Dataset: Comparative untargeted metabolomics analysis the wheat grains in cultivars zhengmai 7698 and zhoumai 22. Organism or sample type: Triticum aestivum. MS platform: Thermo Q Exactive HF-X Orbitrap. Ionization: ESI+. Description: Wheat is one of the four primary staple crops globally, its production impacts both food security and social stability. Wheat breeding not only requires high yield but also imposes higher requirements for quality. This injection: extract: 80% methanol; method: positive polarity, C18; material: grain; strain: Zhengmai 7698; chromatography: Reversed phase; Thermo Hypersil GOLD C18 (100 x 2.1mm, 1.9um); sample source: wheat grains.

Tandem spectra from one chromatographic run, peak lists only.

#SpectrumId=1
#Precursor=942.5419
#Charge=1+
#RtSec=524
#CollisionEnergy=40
86.0976 = 21; 111.0697 = 19;
246.8165 = 18; 300.9086 = 19;
300.9640 = 100; 318.0651 = 22;
710.2799 = 23; 806.5634 = 73

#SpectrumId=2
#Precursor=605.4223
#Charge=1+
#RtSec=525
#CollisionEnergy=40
81.0701 = 1; 125.9816 = 1;
300.9476 = 5; 511.6531 = 1;
605.4217 = 100

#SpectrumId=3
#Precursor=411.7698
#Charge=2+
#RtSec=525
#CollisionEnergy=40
86.0970 = 62; 125.0000 = 23;
163.0157 = 24; 319.1946 = 100;
320.1983 = 26; 321.2102 = 45;
337.2050 = 67; 339.2208 = 63;
502.3293 = 56; 504.3443 = 58

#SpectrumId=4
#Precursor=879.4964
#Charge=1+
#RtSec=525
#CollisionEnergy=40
124.9376 = 5; 142.9483 = 3;
216.0214 = 8; 268.9806 = 6;
283.0191 = 2; 286.9904 = 100;
305.0018 = 5; 437.2043 = 3;
461.2065 = 5; 879.4981 = 37

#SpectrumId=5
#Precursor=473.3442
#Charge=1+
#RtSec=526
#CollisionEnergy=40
136.9313 = 22; 154.9417 = 25;
172.9525 = 13; 200.9527 = 7;
210.9680 = 9; 228.9786 = 8;
319.1947 = 15; 337.2052 = 9;
455.1871 = 16; 473.3457 = 100

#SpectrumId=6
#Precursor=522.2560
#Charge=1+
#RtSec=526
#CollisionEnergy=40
58.0262 = 3; 124.9376 = 63;
142.9481 = 13; 167.9797 = 42;
185.9904 = 17; 198.9747 = 3;
337.2732 = 8; 461.2039 = 13;
479.2146 = 5; 522.2565 = 100

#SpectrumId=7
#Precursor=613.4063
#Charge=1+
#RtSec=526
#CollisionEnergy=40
51.0437 = 1; 100.1179 = 1;
116.9773 = 1; 185.9658 = 1;
203.0525 = 1; 214.1356 = 14;
300.9538 = 3; 300.9894 = 1;
352.0882 = 1; 613.4075 = 100

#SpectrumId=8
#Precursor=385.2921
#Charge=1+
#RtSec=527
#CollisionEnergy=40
62.9824 = 1; 181.0712 = 2;
217.1049 = 1; 299.0621 = 1;
300.9496 = 1; 317.2068 = 1;
321.2095 = 1; 324.3261 = 1;
339.2216 = 1; 385.2924 = 100

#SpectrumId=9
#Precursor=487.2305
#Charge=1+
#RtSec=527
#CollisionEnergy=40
90.9771 = 4; 136.9312 = 5;
142.9386 = 16; 154.9417 = 5;
213.9024 = 4; 350.8938 = 3;
367.2820 = 5; 455.1873 = 5;
473.1978 = 10; 487.2310 = 100

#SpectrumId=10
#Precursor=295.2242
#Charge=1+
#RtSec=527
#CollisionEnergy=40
67.0552 = 3; 69.0705 = 3;
81.0704 = 4; 84.9602 = 5;
90.9772 = 100; 95.0858 = 5;
133.1008 = 3; 158.9643 = 56;
226.9518 = 25; 295.2238 = 80

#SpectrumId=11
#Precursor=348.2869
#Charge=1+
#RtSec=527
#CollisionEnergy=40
56.9656 = 1; 82.9458 = 1;
214.1730 = 8; 300.9681 = 2;
316.1949 = 2; 317.1800 = 2;
320.2292 = 1; 334.2051 = 3;
335.1898 = 1; 348.2880 = 100

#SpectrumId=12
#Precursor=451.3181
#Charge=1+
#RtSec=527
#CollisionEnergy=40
90.9771 = 1; 119.0847 = 1;
151.1372 = 1; 217.0225 = 9;
300.9511 = 2; 300.9854 = 1;
311.2599 = 1; 315.1909 = 4;
319.2017 = 1; 451.3178 = 100

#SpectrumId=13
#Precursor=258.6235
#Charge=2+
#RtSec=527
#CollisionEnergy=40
59.0319 = 52; 73.0475 = 41;
75.0267 = 36; 91.0580 = 46;
93.0373 = 37; 136.9312 = 50;
154.9417 = 47; 245.2298 = 100;
455.1867 = 42; 473.1977 = 90

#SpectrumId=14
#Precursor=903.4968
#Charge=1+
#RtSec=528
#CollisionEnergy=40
124.9373 = 7; 142.9476 = 3;
268.9794 = 6; 286.9902 = 100;
287.9941 = 3; 300.9648 = 5;
305.0002 = 5; 325.2110 = 2;
461.2026 = 6; 903.4947 = 44

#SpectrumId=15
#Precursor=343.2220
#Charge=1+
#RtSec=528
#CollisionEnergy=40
58.0659 = 2; 62.9825 = 3;
84.9602 = 9; 181.0498 = 3;
217.9103 = 3; 284.1902 = 7;
302.2000 = 3; 312.1846 = 12;
330.1950 = 3; 343.2219 = 100

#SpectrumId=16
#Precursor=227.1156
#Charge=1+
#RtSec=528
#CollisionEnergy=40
57.0707 = 1; 88.0763 = 1;
90.9770 = 100; 158.9641 = 18

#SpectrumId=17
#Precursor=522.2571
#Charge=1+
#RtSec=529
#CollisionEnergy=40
58.0262 = 3; 124.9376 = 60;
142.9480 = 13; 167.9797 = 40;
185.9904 = 17; 198.9747 = 3;
337.2735 = 7; 461.2036 = 14;
479.2144 = 5; 522.2565 = 100

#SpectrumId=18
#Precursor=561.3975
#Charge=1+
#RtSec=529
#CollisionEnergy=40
90.9771 = 15; 104.9925 = 2;
220.9347 = 7; 259.0787 = 7;
288.9221 = 21; 299.0714 = 7;
300.9438 = 3; 300.9877 = 2;
325.2119 = 2; 561.3971 = 100

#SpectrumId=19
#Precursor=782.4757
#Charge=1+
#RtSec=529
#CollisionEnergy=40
60.0815 = 4; 71.0736 = 2;
86.0969 = 25; 98.9846 = 2;
124.9999 = 18; 146.9817 = 7;
184.0733 = 100; 213.9481 = 2;
599.4985 = 3; 723.4918 = 3

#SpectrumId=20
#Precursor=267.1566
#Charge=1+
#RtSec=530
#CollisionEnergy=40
55.0550 = 2; 67.0548 = 1;
69.0703 = 2; 81.0701 = 3;
95.0858 = 3; 109.1013 = 1;
136.0618 = 2; 232.2150 = 2;
250.2245 = 2; 267.1562 = 100

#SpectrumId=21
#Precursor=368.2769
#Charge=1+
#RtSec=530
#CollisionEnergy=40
56.9654 = 1; 90.9770 = 2;
215.0321 = 1; 300.2299 = 6;
300.9726 = 1; 301.2342 = 1;
337.2050 = 3; 355.2166 = 3;
368.2768 = 100

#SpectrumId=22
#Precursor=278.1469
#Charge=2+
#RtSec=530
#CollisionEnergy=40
67.0549 = 54; 81.0705 = 85;
93.0704 = 26; 95.0860 = 88;
109.1016 = 57; 121.1015 = 27;
123.1171 = 32; 243.2111 = 46;
261.2215 = 100; 278.1464 = 49

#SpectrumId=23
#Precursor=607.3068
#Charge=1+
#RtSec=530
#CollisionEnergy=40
213.7999 = 25; 213.8257 = 85;
300.9822 = 17; 539.3197 = 100

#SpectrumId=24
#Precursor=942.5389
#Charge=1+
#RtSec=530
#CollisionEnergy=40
86.0964 = 21; 146.9818 = 41;
227.0531 = 18; 300.9409 = 64;
300.9845 = 79; 709.3073 = 49;
709.4365 = 20; 806.5727 = 100

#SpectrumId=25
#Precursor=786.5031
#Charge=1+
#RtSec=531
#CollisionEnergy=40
60.0815 = 5; 86.0970 = 22;
87.1003 = 5; 124.9377 = 3;
125.0000 = 20; 184.0734 = 100;
185.0771 = 24; 186.0779 = 10;
461.2043 = 4; 463.2193 = 3

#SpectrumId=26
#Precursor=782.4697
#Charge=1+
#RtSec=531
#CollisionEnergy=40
60.0815 = 4; 71.0736 = 2;
86.0969 = 25; 98.9847 = 2;
125.0000 = 17; 146.9818 = 6;
184.0734 = 100; 215.0439 = 3;
599.4995 = 2; 723.4944 = 2

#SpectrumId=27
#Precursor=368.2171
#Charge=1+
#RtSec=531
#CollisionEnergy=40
90.9771 = 37; 300.2301 = 100;
300.9680 = 20; 301.2330 = 8;
337.2072 = 15; 355.2166 = 17

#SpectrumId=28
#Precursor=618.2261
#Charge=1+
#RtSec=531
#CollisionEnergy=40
81.0703 = 11; 94.8941 = 9;
213.8360 = 100; 213.8624 = 65;
300.9710 = 37; 429.0883 = 9;
466.6602 = 10; 618.2271 = 88

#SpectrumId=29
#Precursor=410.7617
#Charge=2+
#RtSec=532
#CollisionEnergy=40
86.0969 = 43; 125.0000 = 15;
163.0155 = 14; 319.1943 = 100;
320.1982 = 13; 337.2049 = 66;
339.2209 = 15; 502.3291 = 67;
503.3323 = 14; 504.3442 = 15

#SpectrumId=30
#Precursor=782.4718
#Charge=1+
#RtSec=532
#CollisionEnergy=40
60.0815 = 4; 71.0735 = 2;
86.0969 = 25; 98.9846 = 3;
124.9999 = 19; 146.9818 = 5;
184.0733 = 100; 461.2049 = 1;
599.5020 = 2; 723.4936 = 3

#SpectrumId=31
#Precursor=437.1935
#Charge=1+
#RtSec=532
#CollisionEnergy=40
56.9654 = 1; 81.0702 = 1;
213.9655 = 11; 300.9386 = 1;
300.9779 = 2; 303.1214 = 1;
317.1791 = 4; 347.4018 = 1;
391.2149 = 1; 437.1914 = 100

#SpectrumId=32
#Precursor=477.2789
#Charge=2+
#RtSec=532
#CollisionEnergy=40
67.0549 = 26; 81.0704 = 29;
86.0969 = 33; 95.0861 = 28;
213.9466 = 30; 317.1786 = 80;
337.2734 = 86; 349.1588 = 100;
349.6618 = 23; 459.1865 = 28

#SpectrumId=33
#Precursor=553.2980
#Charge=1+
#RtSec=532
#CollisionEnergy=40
64.9782 = 2; 90.9774 = 1;
198.9765 = 1; 213.8220 = 14;
256.7737 = 1; 300.9505 = 3;
300.9918 = 2; 354.0810 = 1;
377.2700 = 2; 553.3013 = 100

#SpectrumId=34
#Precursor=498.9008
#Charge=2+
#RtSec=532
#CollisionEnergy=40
81.0704 = 11; 90.9771 = 85;
158.9642 = 45; 214.6719 = 17;
226.9517 = 100; 236.1498 = 12;
337.2744 = 21; 362.9267 = 11;
466.3378 = 23; 467.3495 = 29

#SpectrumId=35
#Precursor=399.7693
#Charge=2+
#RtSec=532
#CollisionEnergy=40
56.9656 = 19; 86.0970 = 53;
97.0652 = 53; 109.0651 = 53;
125.0002 = 19; 163.0156 = 25;
321.2101 = 60; 339.2207 = 100;
478.3289 = 89; 479.3316 = 31

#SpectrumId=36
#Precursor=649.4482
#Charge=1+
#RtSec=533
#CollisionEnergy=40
97.0795 = 1; 109.9843 = 1;
214.0194 = 23; 296.2463 = 1;
300.9368 = 2; 300.9726 = 6;
649.4504 = 100

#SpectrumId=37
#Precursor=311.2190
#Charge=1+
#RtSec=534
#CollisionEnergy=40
57.0706 = 2; 69.0704 = 1;
81.0706 = 2; 84.9600 = 2;
95.0862 = 1; 142.9388 = 3;
202.0605 = 1; 300.9404 = 2;
300.9814 = 3; 311.2191 = 100

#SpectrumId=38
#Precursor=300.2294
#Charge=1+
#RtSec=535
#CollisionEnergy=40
62.5300 = 1; 300.2298 = 100

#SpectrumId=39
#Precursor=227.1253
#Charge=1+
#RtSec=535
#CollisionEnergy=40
90.9770 = 100; 158.9642 = 18;
227.1246 = 11

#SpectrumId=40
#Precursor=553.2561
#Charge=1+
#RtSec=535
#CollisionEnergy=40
163.0006 = 1; 197.9901 = 1;
213.7799 = 1; 213.8041 = 7;
300.9756 = 2; 377.2664 = 2;
419.1836 = 5; 553.2603 = 100

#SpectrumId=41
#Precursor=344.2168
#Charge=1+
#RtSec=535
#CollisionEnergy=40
84.9601 = 3; 88.0759 = 2;
90.9771 = 100; 276.2300 = 42;
277.2318 = 4; 284.1901 = 2;
300.9713 = 9; 312.1828 = 2;
344.2200 = 10

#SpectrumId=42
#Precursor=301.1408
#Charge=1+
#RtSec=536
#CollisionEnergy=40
300.9346 = 1; 300.9750 = 2;
301.0811 = 3; 301.1428 = 16;
301.2332 = 100

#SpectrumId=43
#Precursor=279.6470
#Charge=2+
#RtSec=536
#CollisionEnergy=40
81.0705 = 38; 86.0970 = 26;
95.0860 = 36; 129.5244 = 34;
184.0735 = 35; 240.0996 = 50;
262.2248 = 52; 279.6470 = 100;
319.1944 = 48; 337.2046 = 31

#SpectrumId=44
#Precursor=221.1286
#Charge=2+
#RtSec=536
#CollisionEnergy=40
58.0659 = 23; 74.0607 = 1;
90.9771 = 43; 96.0812 = 2;
138.0911 = 2; 148.0756 = 1;
160.0760 = 1; 162.1277 = 1;
214.7345 = 4; 221.1286 = 100

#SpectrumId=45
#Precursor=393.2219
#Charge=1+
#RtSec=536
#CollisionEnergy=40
90.9772 = 60; 95.0859 = 5;
97.0263 = 4; 109.1011 = 4;
145.1014 = 4; 159.1176 = 4;
277.1971 = 5; 300.9775 = 10;
325.2352 = 100; 326.2381 = 8

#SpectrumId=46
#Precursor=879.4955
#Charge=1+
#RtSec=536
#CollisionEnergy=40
124.9379 = 6; 142.9482 = 2;
268.9807 = 5; 286.9905 = 100;
300.9412 = 3; 300.9834 = 3;
305.0018 = 4; 437.2052 = 3;
461.2042 = 5; 879.4990 = 40

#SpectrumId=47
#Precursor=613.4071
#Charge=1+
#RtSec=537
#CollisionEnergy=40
58.9080 = 1; 156.9065 = 1;
203.0548 = 1; 214.1022 = 3;
214.1282 = 6; 300.9356 = 1;
300.9702 = 2; 433.4578 = 1;
580.0773 = 1; 613.4068 = 100

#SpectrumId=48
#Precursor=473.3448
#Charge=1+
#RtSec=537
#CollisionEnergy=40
64.9781 = 3; 136.9312 = 11;
154.9417 = 12; 172.9523 = 7;
210.9681 = 5; 228.9785 = 4;
319.1949 = 6; 337.2046 = 4;
455.1872 = 8; 473.3448 = 100

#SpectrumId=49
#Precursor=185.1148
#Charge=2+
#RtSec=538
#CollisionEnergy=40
69.0704 = 7; 87.1001 = 45;
88.9530 = 26; 124.9999 = 31;
126.0032 = 17; 150.1360 = 12;
168.1466 = 11; 185.1150 = 100;
213.7208 = 25; 300.9633 = 9

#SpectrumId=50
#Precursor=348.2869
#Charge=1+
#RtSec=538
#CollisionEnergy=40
56.9656 = 2; 215.2628 = 1;
274.1839 = 1; 300.9454 = 1;
300.9832 = 1; 316.1961 = 2;
317.1792 = 8; 334.2051 = 4;
335.1881 = 3; 348.2881 = 100

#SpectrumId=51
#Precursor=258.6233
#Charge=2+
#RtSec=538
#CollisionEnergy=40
59.0319 = 24; 136.9311 = 59;
154.9416 = 54; 172.9523 = 31;
210.9679 = 28; 228.9782 = 21;
245.2294 = 41; 319.1942 = 30;
455.1868 = 48; 473.1971 = 100

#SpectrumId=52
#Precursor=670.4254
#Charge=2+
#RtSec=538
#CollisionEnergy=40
104.1074 = 91; 125.0003 = 25;
163.0155 = 19; 184.0739 = 18;
240.0997 = 18; 319.1945 = 36;
337.2053 = 23; 502.3301 = 73;
530.3059 = 34; 670.4284 = 100

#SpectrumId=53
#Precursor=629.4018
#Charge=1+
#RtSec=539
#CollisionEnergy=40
69.9303 = 3; 69.9352 = 2;
203.0525 = 3; 417.2247 = 6;
486.2940 = 2; 499.3002 = 2;
514.3268 = 2; 569.3440 = 54;
570.3446 = 3; 629.4001 = 100

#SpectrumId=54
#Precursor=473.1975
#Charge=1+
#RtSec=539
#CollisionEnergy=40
136.9311 = 57; 154.9416 = 62;
172.9524 = 35; 192.9573 = 9;
210.9679 = 28; 228.9785 = 22;
319.1944 = 31; 337.2049 = 21;
455.1866 = 48; 473.1980 = 100

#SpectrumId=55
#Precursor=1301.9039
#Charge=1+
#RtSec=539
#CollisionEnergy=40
98.9846 = 4; 104.1074 = 3;
125.0000 = 20; 184.0734 = 100;
198.0889 = 1; 300.9560 = 2;
520.3398 = 12; 782.5689 = 23;
783.5731 = 2; 1301.9005 = 8

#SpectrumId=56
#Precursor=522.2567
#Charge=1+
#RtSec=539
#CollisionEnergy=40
62.9825 = 8; 86.0970 = 8;
124.9377 = 35; 124.9999 = 6;
167.9798 = 39; 184.0736 = 30;
185.0771 = 12; 186.0778 = 9;
461.2039 = 100; 522.2571 = 94

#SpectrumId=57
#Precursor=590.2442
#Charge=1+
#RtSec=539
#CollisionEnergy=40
62.9824 = 6; 124.9377 = 23;
142.9483 = 3; 167.9798 = 31;
185.9902 = 5; 214.0956 = 8;
461.2039 = 82; 462.2074 = 3;
522.2568 = 100; 523.2614 = 4

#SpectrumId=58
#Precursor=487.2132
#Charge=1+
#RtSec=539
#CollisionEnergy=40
136.9312 = 56; 154.9418 = 55;
172.9526 = 29; 192.9578 = 11;
210.9681 = 33; 228.9787 = 24;
319.1944 = 21; 337.2053 = 15;
455.1873 = 54; 473.1978 = 100

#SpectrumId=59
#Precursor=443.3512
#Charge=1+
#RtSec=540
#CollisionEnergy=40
81.0704 = 15; 93.0702 = 6;
95.0858 = 12; 107.0859 = 9;
109.1012 = 7; 133.1012 = 7;
214.2346 = 7; 375.2495 = 6;
425.3414 = 11; 443.3474 = 100

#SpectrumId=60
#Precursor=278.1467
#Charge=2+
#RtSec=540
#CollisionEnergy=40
67.0550 = 46; 81.0705 = 67;
95.0861 = 58; 109.1015 = 38;
121.1014 = 20; 123.1171 = 22;
131.0017 = 29; 243.2110 = 31;
261.2214 = 67; 278.1460 = 100

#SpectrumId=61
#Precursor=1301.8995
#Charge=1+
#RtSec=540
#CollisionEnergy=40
98.9845 = 4; 104.1073 = 2;
125.0000 = 20; 184.0734 = 100;
185.0763 = 1; 300.9460 = 1;
520.3394 = 11; 782.5687 = 20;
783.5687 = 2; 1301.9009 = 7

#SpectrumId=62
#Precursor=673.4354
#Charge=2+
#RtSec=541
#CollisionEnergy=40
146.9815 = 85; 217.4335 = 100;
226.9011 = 58; 300.9422 = 46;
461.2015 = 44; 524.1757 = 45;
542.3200 = 96; 606.2078 = 95;
627.2766 = 54; 804.5551 = 78

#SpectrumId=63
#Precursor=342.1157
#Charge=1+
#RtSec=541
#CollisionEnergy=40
88.9530 = 5; 181.0498 = 2;
294.1722 = 1; 296.1873 = 1;
300.9421 = 1; 300.9825 = 2;
310.2052 = 1; 312.1841 = 2;
314.1984 = 9; 342.1161 = 100

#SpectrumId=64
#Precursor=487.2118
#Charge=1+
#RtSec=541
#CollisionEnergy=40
136.9312 = 51; 154.9417 = 53;
172.9525 = 27; 192.9575 = 11;
210.9682 = 30; 228.9787 = 21;
319.1946 = 18; 337.2054 = 14;
455.1869 = 48; 473.1976 = 100

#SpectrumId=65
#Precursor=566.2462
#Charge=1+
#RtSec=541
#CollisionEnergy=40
90.9771 = 9; 124.9377 = 37;
142.9482 = 9; 158.9643 = 5;
198.9739 = 3; 226.9516 = 10;
300.9655 = 6; 461.2039 = 100;
479.2145 = 65; 566.2479 = 31

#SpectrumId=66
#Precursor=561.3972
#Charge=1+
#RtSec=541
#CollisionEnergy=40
90.9771 = 4; 104.9926 = 10;
137.0187 = 6; 259.0789 = 42;
281.0607 = 12; 288.9221 = 6;
299.0714 = 42; 325.2114 = 11;
474.2006 = 4; 561.3958 = 100

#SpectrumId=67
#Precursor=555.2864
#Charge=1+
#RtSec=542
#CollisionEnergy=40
98.9757 = 43; 112.9913 = 31;
131.0016 = 21; 158.9965 = 27;
177.0071 = 12; 275.0437 = 18;
293.0543 = 32; 319.1941 = 40;
337.2048 = 29; 555.2900 = 100

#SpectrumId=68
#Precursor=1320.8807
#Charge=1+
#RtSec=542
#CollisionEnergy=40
95.0865 = 8; 146.9819 = 28;
216.7958 = 17; 216.8231 = 16;
300.9738 = 9; 621.4861 = 8;
745.4821 = 26; 804.5520 = 100;
805.5513 = 12; 806.5656 = 5

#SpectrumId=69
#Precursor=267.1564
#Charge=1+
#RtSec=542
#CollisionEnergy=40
55.0548 = 2; 56.9654 = 2;
67.0547 = 2; 69.0705 = 2;
81.0702 = 2; 95.0857 = 3;
104.1070 = 2; 136.0615 = 2;
232.2145 = 2; 267.1562 = 100

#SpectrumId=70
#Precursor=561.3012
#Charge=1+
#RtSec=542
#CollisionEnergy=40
90.9771 = 13; 104.9927 = 22;
116.9926 = 10; 137.0187 = 13;
259.0790 = 100; 281.0608 = 29;
288.9216 = 15; 299.0715 = 96;
325.2112 = 25; 561.3002 = 92

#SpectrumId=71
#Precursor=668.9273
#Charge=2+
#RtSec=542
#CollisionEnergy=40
98.9758 = 28; 112.9913 = 21;
124.9999 = 25; 158.9969 = 25;
184.0736 = 50; 319.1946 = 52;
337.2044 = 42; 502.3291 = 63;
555.2840 = 31; 668.9268 = 100

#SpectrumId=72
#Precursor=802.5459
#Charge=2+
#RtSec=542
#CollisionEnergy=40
125.0000 = 23; 163.0159 = 19;
214.7344 = 19; 214.7607 = 16;
319.1949 = 16; 502.3302 = 61;
503.3336 = 22; 662.4288 = 20;
802.5428 = 100; 1101.7522 = 19

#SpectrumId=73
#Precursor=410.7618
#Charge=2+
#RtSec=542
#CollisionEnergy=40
86.0969 = 39; 125.0000 = 14;
163.0155 = 15; 319.1943 = 100;
320.1979 = 15; 337.2049 = 70;
338.2089 = 11; 502.3290 = 73;
503.3327 = 17; 504.3417 = 7

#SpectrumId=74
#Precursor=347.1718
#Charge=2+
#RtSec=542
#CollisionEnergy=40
57.0707 = 9; 71.0862 = 6;
131.0017 = 16; 147.0308 = 10;
149.0123 = 10; 156.0360 = 5;
191.0228 = 5; 266.1459 = 11;
293.0547 = 11; 347.1723 = 100

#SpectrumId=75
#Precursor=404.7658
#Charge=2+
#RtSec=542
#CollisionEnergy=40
81.0705 = 7; 95.0860 = 6;
123.0443 = 20; 124.0476 = 8;
131.0016 = 16; 147.0310 = 13;
149.0122 = 14; 156.0362 = 8;
278.1458 = 100; 278.6475 = 31

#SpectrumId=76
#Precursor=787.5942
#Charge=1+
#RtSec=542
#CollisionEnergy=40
60.0815 = 5; 86.0970 = 26;
87.1002 = 7; 125.0000 = 22;
127.0045 = 5; 184.0735 = 100;
185.0771 = 31; 186.0781 = 24;
187.0816 = 3; 215.8537 = 4

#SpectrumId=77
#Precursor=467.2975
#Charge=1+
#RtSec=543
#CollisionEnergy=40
51.9200 = 3; 51.9230 = 2;
51.9287 = 1; 64.9781 = 2;
194.9360 = 1; 232.9292 = 2;
262.9221 = 2; 300.9370 = 1;
300.9815 = 2; 467.2983 = 100

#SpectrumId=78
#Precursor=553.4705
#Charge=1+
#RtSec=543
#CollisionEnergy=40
124.9378 = 13; 142.9478 = 3;
198.9744 = 100; 214.1554 = 5;
214.1818 = 5; 216.9852 = 7;
276.2307 = 3; 300.2296 = 11;
300.9803 = 2; 461.2032 = 8

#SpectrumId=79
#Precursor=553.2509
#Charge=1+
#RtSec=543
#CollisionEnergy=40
124.9377 = 13; 142.9477 = 3;
198.9744 = 100; 215.7521 = 3;
215.7787 = 3; 216.9850 = 7;
276.2299 = 3; 300.2296 = 8;
461.2036 = 7; 553.2507 = 76

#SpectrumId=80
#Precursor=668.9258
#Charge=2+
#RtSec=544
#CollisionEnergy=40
98.9758 = 21; 125.0001 = 18;
158.9965 = 25; 184.0735 = 44;
319.1942 = 49; 337.2051 = 37;
502.3293 = 67; 528.8065 = 25;
555.2838 = 30; 668.9265 = 100

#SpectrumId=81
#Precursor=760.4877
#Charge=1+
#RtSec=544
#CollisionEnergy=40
60.0815 = 3; 71.0736 = 2;
86.0969 = 21; 98.9845 = 2;
104.1073 = 1; 124.9999 = 17;
184.0732 = 100; 185.0768 = 1;
457.2321 = 1

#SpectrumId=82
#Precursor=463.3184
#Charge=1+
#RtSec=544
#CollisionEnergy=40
58.0738 = 2; 64.9780 = 2;
75.0831 = 2; 86.0966 = 3;
160.9298 = 2; 172.9530 = 2;
176.9229 = 2; 300.9526 = 10;
344.3701 = 2; 463.3206 = 100

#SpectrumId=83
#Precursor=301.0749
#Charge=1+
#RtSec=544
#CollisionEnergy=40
300.2297 = 9; 300.2663 = 1;
300.9677 = 2; 301.0791 = 8;
301.1415 = 36; 301.2330 = 100

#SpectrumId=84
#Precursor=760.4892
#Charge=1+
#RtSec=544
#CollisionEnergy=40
60.0815 = 3; 71.0735 = 2;
86.0969 = 20; 98.9844 = 2;
104.1073 = 2; 124.9999 = 17;
184.0731 = 100; 185.0769 = 2;
457.2332 = 2

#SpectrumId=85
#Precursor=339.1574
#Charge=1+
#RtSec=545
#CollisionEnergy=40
56.9656 = 3; 84.9602 = 21;
95.0859 = 2; 142.9385 = 38;
291.1837 = 2; 293.1980 = 8;
309.1929 = 6; 310.2050 = 3;
311.2084 = 39; 339.1568 = 100

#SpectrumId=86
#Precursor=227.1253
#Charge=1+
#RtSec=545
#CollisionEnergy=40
90.9770 = 100; 158.9641 = 18;
227.1236 = 12

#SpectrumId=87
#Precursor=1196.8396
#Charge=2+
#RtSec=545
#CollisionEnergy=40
217.1620 = 90; 230.3321 = 16;
300.9546 = 17; 745.4745 = 18;
804.5519 = 100; 805.5519 = 54;
806.5565 = 43; 807.5751 = 17;
1890.7616 = 17; 2103.5369 = 19

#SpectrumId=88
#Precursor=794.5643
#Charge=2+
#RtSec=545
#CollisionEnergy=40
214.0611 = 52; 484.3238 = 100;
502.3295 = 29

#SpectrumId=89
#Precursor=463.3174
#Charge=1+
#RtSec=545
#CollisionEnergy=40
86.0968 = 5; 136.9306 = 3;
154.9416 = 5; 172.9516 = 3;
214.0257 = 5; 214.0633 = 13;
214.1021 = 3; 300.9646 = 6;
449.2016 = 4; 463.3214 = 100

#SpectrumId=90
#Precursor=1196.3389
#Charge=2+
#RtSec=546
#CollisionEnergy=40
221.6369 = 27; 221.6581 = 28;
300.9545 = 67; 301.0130 = 21;
621.4855 = 20; 804.5508 = 100;
805.5477 = 51; 806.5632 = 35;
1196.3503 = 17; 1588.1475 = 20

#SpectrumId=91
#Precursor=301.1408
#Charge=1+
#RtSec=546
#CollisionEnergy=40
245.0774 = 2; 301.1414 = 100

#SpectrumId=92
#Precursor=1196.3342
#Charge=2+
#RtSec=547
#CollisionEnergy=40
300.9464 = 49; 300.9883 = 35;
711.4982 = 26; 745.4799 = 31;
804.5516 = 100; 805.5508 = 42;
806.5672 = 35; 1588.1215 = 27;
2103.1897 = 23; 2373.9856 = 21

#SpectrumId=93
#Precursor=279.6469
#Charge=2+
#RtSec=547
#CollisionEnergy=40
67.0549 = 59; 81.0704 = 77;
95.0860 = 68; 149.0234 = 43;
201.0465 = 48; 219.0569 = 44;
240.0994 = 44; 244.2144 = 47;
262.2248 = 100; 279.6472 = 84

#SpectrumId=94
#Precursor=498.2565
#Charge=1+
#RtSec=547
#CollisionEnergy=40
90.9771 = 24; 124.9377 = 61;
142.9482 = 12; 158.9642 = 10;
167.9798 = 40; 185.9906 = 18;
226.9518 = 23; 236.1492 = 16;
437.2043 = 12; 498.2565 = 100

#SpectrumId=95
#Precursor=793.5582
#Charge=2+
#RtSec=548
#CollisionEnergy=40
184.0736 = 26; 195.0029 = 33;
198.9743 = 46; 214.3512 = 100;
300.9517 = 29; 337.2736 = 24;
457.2331 = 46; 484.3254 = 39;
502.3266 = 68; 804.5460 = 29

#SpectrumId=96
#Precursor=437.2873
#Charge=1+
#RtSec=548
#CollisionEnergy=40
62.9462 = 1; 90.9767 = 1;
186.1770 = 1; 300.9520 = 6;
300.9938 = 2; 303.1190 = 1;
317.1778 = 1; 381.1681 = 1;
429.0626 = 1; 437.2873 = 100

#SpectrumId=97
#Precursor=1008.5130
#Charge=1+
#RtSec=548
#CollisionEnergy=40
82.8826 = 19; 86.0969 = 30;
146.9814 = 44; 157.1943 = 17;
300.9702 = 51; 410.2841 = 37;
519.0642 = 17; 559.8262 = 19;
804.5438 = 100

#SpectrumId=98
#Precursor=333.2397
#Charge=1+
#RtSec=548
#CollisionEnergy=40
84.9603 = 1; 90.9769 = 1;
95.9342 = 1; 123.0442 = 2;
135.0031 = 11; 264.9612 = 2;
301.0755 = 3; 301.1407 = 3;
305.1785 = 1; 333.2399 = 100

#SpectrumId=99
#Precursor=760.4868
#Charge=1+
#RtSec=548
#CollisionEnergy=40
60.0815 = 4; 71.0736 = 2;
86.0969 = 20; 98.9847 = 2;
104.1072 = 2; 124.9999 = 16;
167.9797 = 1; 184.0732 = 100;
185.0773 = 1; 214.2545 = 2

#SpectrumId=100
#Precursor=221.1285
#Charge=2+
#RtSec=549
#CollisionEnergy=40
58.0659 = 20; 74.0606 = 1;
90.9771 = 55; 96.0812 = 2;
138.0912 = 3; 148.0755 = 1;
160.0753 = 1; 162.1275 = 1;
221.1285 = 100; 300.9606 = 2
